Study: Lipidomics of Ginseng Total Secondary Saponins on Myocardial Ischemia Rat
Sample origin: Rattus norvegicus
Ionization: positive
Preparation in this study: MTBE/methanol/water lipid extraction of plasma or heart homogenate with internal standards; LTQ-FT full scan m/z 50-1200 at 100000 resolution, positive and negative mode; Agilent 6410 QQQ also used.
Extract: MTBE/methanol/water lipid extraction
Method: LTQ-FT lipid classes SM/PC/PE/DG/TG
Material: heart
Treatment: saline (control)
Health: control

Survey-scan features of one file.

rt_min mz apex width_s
8.37 511.292 6.3e3 5
8.79 642.212 5.4e3 9
8.82 793.598 7.4e3 28
8.82 646.214 7.3e3 15
8.87 791.332 6.1e3 14
8.92 927.661 7.1e3 7
8.93 827.439 4.5e3 7
8.97 603.269 5.9e3 9
9.22 546.336 4.5e3 7
9.25 482.297 5.8e3 6
9.39 712.243 6.2e3 6
9.44 558.354 6.0e3 7
9.52 512.431 6.6e3 10
9.64 690.532 7.4e3 5
9.66 810.624 5.1e3 11
9.73 645.211 5.9e3 28
9.74 713.198 3.4e3 9
9.76 518.322 3.8e3 5
9.79 713.248 3.0e3 8
9.87 825.541 6.4e3 5
9.89 899.538 5.7e3 7
9.90 456.309 5.6e3 7
10.05 465.298 4.2e3 9
10.17 514.447 5.7e3 5
10.17 645.211 3.6e3 6
10.29 588.409 2.5e3 8
10.29 426.218 2.3e3 18
10.47 566.428 4.6e3 11
10.47 830.551 4.2e3 5
10.52 810.625 3.7e3 11
10.60 588.409 6.3e3 10
10.73 510.452 6.9e3 6
10.73 441.189 6.2e3 14
10.73 502.293 3.6e3 7
10.74 681.518 3.2e3 8
10.78 526.292 4.7e3 10
10.84 948.718 6.3e3 5
10.89 559.417 6.4e3 8
10.95 905.678 6.0e3 7
11.27 441.188 7.4e3 11
11.27 603.267 6.6e3 8
11.27 703.500 6.1e3 8
11.58 882.410 6.4e3 11
11.59 441.764 4.9e3 9
13.91 719.541 6.8e3 7
13.94 811.603 6.4e3 13
13.96 792.555 7.0e3 11
14.39 792.553 6.4e3 21
14.39 403.233 6.3e3 16
14.39 893.742 5.2e3 6
14.39 914.778 4.2e3 6
14.41 768.554 6.6e3 4
14.42 697.541 4.2e3 5
14.49 816.583 5.1e3 14
14.57 783.572 6.0e3 8
14.58 703.500 4.9e3 9
14.63 833.583 5.0e3 7
15.69 930.759 7.3e3 8
16.17 792.562 4.9e3 9
16.18 906.760 5.7e3 11
16.26 931.773 6.2e3 6
16.33 718.537 6.0e3 7
16.76 590.237 6.8e3 15
16.84 937.761 6.0e3 13
16.89 901.804 6.3e3 12
16.89 849.772 4.4e3 17
16.94 895.714 4.2e3 11
16.97 816.585 5.0e3 17
16.97 718.538 4.5e3 10
17.23 681.519 7.2e3 9
17.27 794.602 5.4e3 6
17.43 903.821 4.2e3 26
17.49 900.801 6.1e3 43
17.51 902.817 5.6e3 31
17.51 812.654 4.3e3 39
17.53 425.214 6.3e3 20
17.53 848.769 6.2e3 21
17.53 403.233 5.6e3 20
17.53 872.770 5.5e3 17
17.53 898.786 5.1e3 13
17.53 697.541 4.7e3 20
17.53 429.240 4.7e3 23
17.53 944.863 4.2e3 8
17.53 703.499 3.9e3 4
17.53 566.428 3.4e3 12
17.55 816.584 3.8e3 20
17.60 803.542 3.7e3 19
17.60 591.241 2.8e3 10
17.65 813.658 3.1e3 17
17.73 413.266 2.6e3 18
17.74 851.789 3.0e3 8
17.81 906.682 3.1e3 40
17.84 681.518 5.3e3 26
17.84 953.793 4.9e3 6
17.86 885.787 7.1e3 13
17.88 911.804 6.9e3 12
17.88 718.470 4.5e3 15
17.88 816.583 4.1e3 12
17.88 697.541 3.8e3 10
17.89 901.805 4.7e3 14
17.92 984.895 6.4e3 15
17.96 851.787 2.4e3 11
18.09 903.819 2.8e3 9
18.17 878.819 2.3e3 17
18.19 872.770 4.5e3 25
18.21 894.848 5.5e3 8
18.21 920.863 5.2e3 9
18.21 946.879 4.2e3 10
18.21 566.427 3.5e3 20
18.24 898.785 4.3e3 15
18.26 901.804 4.0e3 7
18.26 816.583 3.3e3 53
18.26 703.500 3.0e3 13
18.26 972.895 2.2e3 7
18.41 718.537 2.4e3 18
18.41 679.488 1.4e3 5
18.43 903.821 2.5e3 13
18.44 812.654 4.1e3 24
18.44 703.500 3.0e3 16
18.55 849.773 3.1e3 18
18.56 718.470 4.3e3 23
18.56 850.786 3.6e3 21
18.56 813.659 2.6e3 10
18.58 1082.889 2.6e3 10
18.60 986.910 6.4e3 12
18.60 909.867 5.6e3 12
18.62 588.409 3.4e3 16
18.62 815.491 1.9e3 24
18.63 591.240 3.3e3 20
18.65 901.806 3.4e3 18
18.75 902.818 3.2e3 25
18.83 812.654 3.7e3 8
18.92 429.240 5.1e3 12
19.02 850.787 3.2e3 19
19.04 901.804 2.3e3 9
19.09 877.805 4.1e3 42
19.09 718.470 3.5e3 12
19.09 922.880 3.0e3 6
19.10 429.240 6.8e3 16
19.10 425.215 5.7e3 52
19.14 849.773 2.2e3 7
19.21 679.489 2.0e3 17
19.26 815.491 2.4e3 32
19.28 875.788 4.0e3 38
19.28 905.679 3.3e3 21
19.28 413.266 3.3e3 36
19.43 591.241 3.3e3 14
19.45 962.911 5.1e3 11
19.45 679.490 1.4e3 4
19.49 988.927 4.0e3 14
19.52 936.895 4.3e3 9
19.54 566.427 2.2e3 14
19.73 876.802 4.2e3 6
19.73 875.790 3.0e3 9
19.73 819.516 2.6e3 11
19.73 872.768 2.1e3 10
19.81 566.427 2.3e3 13
19.81 900.801 2.2e3 10
19.85 681.518 2.8e3 67
19.86 403.233 4.7e3 34
19.88 591.240 3.1e3 11
19.88 902.817 1.8e3 11
19.95 875.789 2.3e3 9
20.02 812.655 2.6e3 20
20.02 872.770 2.4e3 9
20.02 901.805 1.2e3 7
20.08 905.679 2.9e3 9
20.08 815.491 2.6e3 32
20.09 803.542 3.9e3 35
20.14 703.500 2.8e3 20
20.14 850.787 2.6e3 8
20.18 848.769 2.4e3 40
20.27 718.470 3.0e3 9
20.28 442.192 2.2e3 28
20.41 812.654 2.1e3 11
20.42 874.785 3.3e3 12
20.42 810.625 2.9e3 56
20.53 804.546 2.0e3 11
20.56 877.807 1.5e3 12
20.60 681.518 2.4e3 20
20.72 830.552 2.6e3 17
20.74 900.800 2.2e3 9
20.74 898.786 1.8e3 7
20.74 905.681 1.7e3 6
20.76 591.240 2.5e3 26
20.76 566.428 2.0e3 18
20.81 875.789 2.5e3 6
20.85 819.517 2.4e3 21
20.88 703.500 2.5e3 22
20.94 442.192 2.0e3 17
21.03 848.768 1.9e3 10
21.06 794.602 2.1e3 25
21.06 643.505 1.5e3 4
21.08 425.214 5.6e3 18
21.15 900.802 1.8e3 10
21.20 413.266 2.7e3 31
21.22 905.680 1.8e3 24
21.32 819.517 2.2e3 11
21.38 703.499 1.8e3 15
21.39 403.233 2.9e3 30
21.43 810.625 2.6e3 29
21.45 679.489 8.6e2 11
21.46 874.786 2.6e3 15
21.48 830.550 2.0e3 11
21.52 718.470 2.1e3 15
21.53 819.516 1.9e3 8
21.59 463.318 1.6e3 8
21.61 876.801 2.0e3 12
21.66 442.192 2.8e3 53
21.75 718.471 2.3e3 18
21.87 403.232 2.9e3 24
21.87 830.551 1.9e3 7
21.89 810.625 2.6e3 9
21.89 876.802 1.6e3 10
21.92 429.240 7.3e3 10
21.92 425.214 5.4e3 20
21.92 588.409 2.5e3 10
21.92 681.518 2.2e3 12
21.92 819.516 1.9e3 8
21.92 848.769 1.7e3 12
21.92 900.801 1.5e3 8
21.94 679.489 1.0e3 10
22.05 816.584 1.3e3 12
22.08 591.240 2.4e3 23
22.10 815.491 2.2e3 30
22.15 413.266 4.0e3 31
22.30 804.544 1.9e3 11
22.37 718.470 2.6e3 32
22.40 425.215 5.2e3 28
22.42 876.802 1.8e3 19
22.49 430.244 1.2e3 10
22.55 681.518 2.2e3 33
22.57 810.625 2.3e3 23
22.64 874.786 2.4e3 58
22.71 566.427 2.3e3 41
22.73 463.318 2.1e3 12
22.89 815.491 2.2e3 52
22.96 588.409 3.3e3 13
22.98 794.601 1.7e3 13
23.01 810.625 2.2e3 27
23.03 413.266 2.0e3 12
23.05 442.192 2.0e3 8
23.22 429.240 5.6e3 39
23.22 718.470 2.7e3 7
23.24 681.518 2.1e3 10
23.53 819.517 2.0e3 22
23.53 430.243 2.0e3 16
23.55 413.266 2.6e3 9
23.55 681.518 1.9e3 16
23.57 810.625 2.1e3 5
23.60 830.552 1.5e3 10
23.71 703.500 1.6e3 27
23.71 463.319 1.4e3 4
